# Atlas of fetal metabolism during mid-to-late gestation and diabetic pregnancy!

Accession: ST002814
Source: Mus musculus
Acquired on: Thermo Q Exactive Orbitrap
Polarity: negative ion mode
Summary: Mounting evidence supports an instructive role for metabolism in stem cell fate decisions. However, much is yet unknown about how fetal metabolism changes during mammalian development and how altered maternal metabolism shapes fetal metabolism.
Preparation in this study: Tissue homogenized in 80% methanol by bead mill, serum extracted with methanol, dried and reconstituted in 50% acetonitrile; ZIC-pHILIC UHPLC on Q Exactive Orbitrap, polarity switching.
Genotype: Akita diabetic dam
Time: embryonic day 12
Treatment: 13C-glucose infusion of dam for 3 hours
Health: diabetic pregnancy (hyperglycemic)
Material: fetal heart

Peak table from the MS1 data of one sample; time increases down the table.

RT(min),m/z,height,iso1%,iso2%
1.40,885.548,3.1e6,49,19
1.40,883.533,8.1e5,-,-
1.40,766.537,7.6e5,54,-
1.40,747.516,6.4e5,-,-
1.40,748.525,5.8e5,-,-
1.40,971.570,5.5e5,97,-
1.40,834.527,5.2e5,-,-
1.40,746.512,4.9e5,-,-
1.40,738.507,3.9e5,-,-
1.44,697.290,1.7e7,39,8
1.44,485.172,1.2e6,32,-
1.44,842.553,9.7e5,50,-
1.44,77.478,8.0e5,-,-
1.44,866.553,5.8e5,-,-
1.44,337.311,5.7e5,-,-
1.44,678.296,4.7e5,-,-
1.44,681.295,3.9e5,-,-
1.44,723.515,3.6e5,-,-
1.44,311.143,3.3e5,-,-
1.44,77.589,3.2e5,-,-
1.48,485.281,3.6e8,33,5
1.48,547.282,8.1e7,31,7
1.48,653.300,2.7e6,31,-
1.48,384.311,2.6e6,26,-
1.48,483.275,2.4e6,31,-
1.48,335.186,2.0e6,18,-
1.48,820.570,1.8e6,51,20
1.48,283.311,1.4e6,-,-
1.48,470.256,1.3e6,26,-
1.48,313.078,1.2e6,-,-
1.48,818.554,1.2e6,58,-
1.48,469.248,9.0e5,-,-
1.48,280.235,8.3e5,-,-
1.48,121.321,7.9e5,-,-
1.48,846.584,7.3e5,-,-
1.48,255.262,7.1e5,-,-
1.48,792.538,7.0e5,-,-
1.48,303.199,5.6e5,-,-
1.48,283.299,5.5e5,-,-
1.48,844.567,5.3e5,-,-
1.48,510.285,5.0e5,-,-
1.48,401.310,4.9e5,-,-
1.48,321.210,4.6e5,-,-
1.48,187.097,4.6e5,-,-
1.48,868.569,4.5e5,-,-
1.48,223.028,4.2e5,-,-
1.48,283.290,4.1e5,-,-
1.48,183.010,3.8e5,-,-
1.48,816.539,3.7e5,-,-
1.48,527.263,3.7e5,-,-
1.53,283.264,3.9e8,20,2
1.53,265.148,8.0e7,13,4
1.53,311.168,3.1e7,16,4
1.53,325.184,2.9e7,18,5
1.53,339.199,1.3e7,24,5
1.53,281.248,1.2e7,21,20
1.53,297.152,1.0e7,16,5
1.53,357.300,7.2e6,21,-
1.53,336.327,6.1e6,22,-
1.53,269.248,5.1e6,16,-
1.53,255.190,3.3e6,-,-
1.53,255.246,2.7e6,-,-
1.53,280.217,2.5e6,19,-
1.53,255.244,1.7e6,-,-
1.53,279.233,1.7e6,-,-
1.53,293.179,1.4e6,-,-
1.53,485.403,1.4e6,-,-
1.53,794.553,1.3e6,45,21
1.53,255.340,1.2e6,-,-
1.53,401.326,9.7e5,31,-
1.53,870.585,9.3e5,34,-
1.53,280.390,8.8e5,-,-
1.53,327.232,8.5e5,-,-
1.53,431.337,8.1e5,23,-
1.53,309.174,7.3e5,-,-
1.53,641.572,6.6e5,-,-
1.53,255.127,6.4e5,-,-
1.53,227.291,6.0e5,-,-
1.53,337.205,4.5e5,-,-
1.53,91.244,4.4e5,-,-
1.53,485.384,3.8e5,-,-
1.53,353.215,3.6e5,-,-
1.53,309.153,3.4e5,-,-
1.53,279.163,3.4e5,-,-
1.53,750.542,3.2e5,-,-
1.57,255.232,5.5e8,17,1
1.57,227.201,2.6e8,14,1
1.57,447.133,1.7e7,21,-
1.57,297.243,9.8e6,16,3
1.57,269.212,8.0e6,15,-
1.57,241.217,5.4e6,14,-
1.57,449.150,4.5e6,17,-
1.57,292.228,3.4e6,26,-
1.57,253.217,3.1e6,23,101
1.57,299.259,2.8e6,23,-
1.57,329.269,2.5e6,23,-
1.57,308.295,2.3e6,24,-
1.57,298.238,1.8e6,17,-
1.57,239.059,1.8e6,-,-
1.57,280.277,1.8e6,-,-
1.57,613.540,1.6e6,48,-
1.57,401.290,1.6e6,20,-
1.57,311.222,1.5e6,-,-
1.57,280.138,1.4e6,-,-
1.57,585.509,1.3e6,32,-
1.57,239.201,1.2e6,-,-
1.57,536.504,1.1e6,35,-
1.57,295.227,9.6e5,-,-
1.57,267.233,9.5e5,-,-
1.57,283.139,9.4e5,-,-
1.57,412.189,9.3e5,-,-
1.57,508.472,9.0e5,-,-
1.57,70.816,8.1e5,-,-
1.57,485.155,7.2e5,-,-
1.57,225.185,7.1e5,-,-
1.57,722.512,6.8e5,-,-
1.57,281.213,6.6e5,-,-
1.57,511.472,6.5e5,-,-
1.57,280.239,6.5e5,-,-
1.57,283.331,6.2e5,-,-
1.57,353.199,5.5e5,-,-
1.57,275.168,5.1e5,-,-
1.57,265.193,5.0e5,-,-
1.57,277.165,4.9e5,-,-
1.57,310.311,4.9e5,-,-
1.57,283.238,4.7e5,-,-
1.57,323.168,4.3e5,-,-
1.57,278.299,4.0e5,-,-
1.57,417.322,4.0e5,-,-
1.57,284.213,3.9e5,-,-
1.57,763.559,3.9e5,-,-
1.57,303.233,3.9e5,-,-
1.57,539.504,3.9e5,-,-
1.57,421.226,3.8e5,-,-
1.57,486.400,3.5e5,-,-
1.57,373.044,3.5e5,-,-
1.62,280.264,4.8e8,20,2
1.62,278.249,5.6e7,19,5
1.62,282.280,1.1e7,31,-
1.62,199.169,1.1e7,14,-
1.62,265.108,6.5e6,13,-
1.62,385.178,5.2e6,23,10
1.62,248.080,4.5e6,31,-
1.62,296.259,3.9e6,20,-
1.62,271.228,3.0e6,14,-
1.62,213.185,2.7e6,-,-
1.62,324.254,2.7e6,22,-
1.62,205.159,2.5e6,15,-
1.62,355.167,2.1e6,-,-
1.62,294.243,2.0e6,-,-
1.62,227.238,1.9e6,-,-
1.62,227.165,1.9e6,-,-
1.62,241.181,1.4e6,-,-
1.62,326.269,1.4e6,29,-
1.62,283.191,1.4e6,-,-
1.62,356.280,1.3e6,-,-
1.62,255.197,1.2e6,-,-
1.62,70.066,1.1e6,-,-
1.62,255.179,1.1e6,-,-
1.62,283.228,1.1e6,-,-
1.62,239.128,9.0e5,-,-
1.62,373.295,8.2e5,-,-
1.62,276.233,8.1e5,-,-
1.62,283.201,7.8e5,-,-
1.62,255.258,6.8e5,-,-
1.62,429.155,6.6e5,-,-
1.62,371.280,6.4e5,-,-
1.62,315.217,6.2e5,-,-
1.62,301.201,5.6e5,-,-
1.62,403.306,5.6e5,-,-
1.62,267.196,5.5e5,-,-
1.62,269.175,5.3e5,-,-
1.62,270.207,5.1e5,-,-
1.62,195.138,5.1e5,-,-
1.62,115.039,4.8e5,-,-
1.62,249.149,4.6e5,-,-
1.62,339.326,4.3e5,-,-
1.62,284.319,4.3e5,-,-
1.62,847.588,4.2e5,-,-
1.62,233.154,4.1e5,-,-
1.62,848.600,4.0e5,-,-
1.62,85.028,3.7e5,-,-
1.62,277.144,3.2e5,-,-
1.62,211.170,3.1e5,-,-
1.62,322.239,3.1e5,-,-
1.66,254.249,2.4e7,19,2
1.66,171.138,1.3e7,11,-
1.66,385.165,5.7e6,22,-
1.66,342.264,4.7e6,23,-
1.66,185.154,3.1e6,15,-
1.66,269.139,2.2e6,-,-
1.66,400.306,2.2e6,-,-
1.66,211.133,2.0e6,-,-
1.66,226.217,1.6e6,27,-
1.66,280.208,1.5e6,-,-
1.66,241.071,1.4e6,30,-
1.66,197.154,1.3e6,-,-
1.66,412.176,1.2e6,25,-
1.66,186.112,1.1e6,-,-
1.66,313.238,8.2e5,-,-
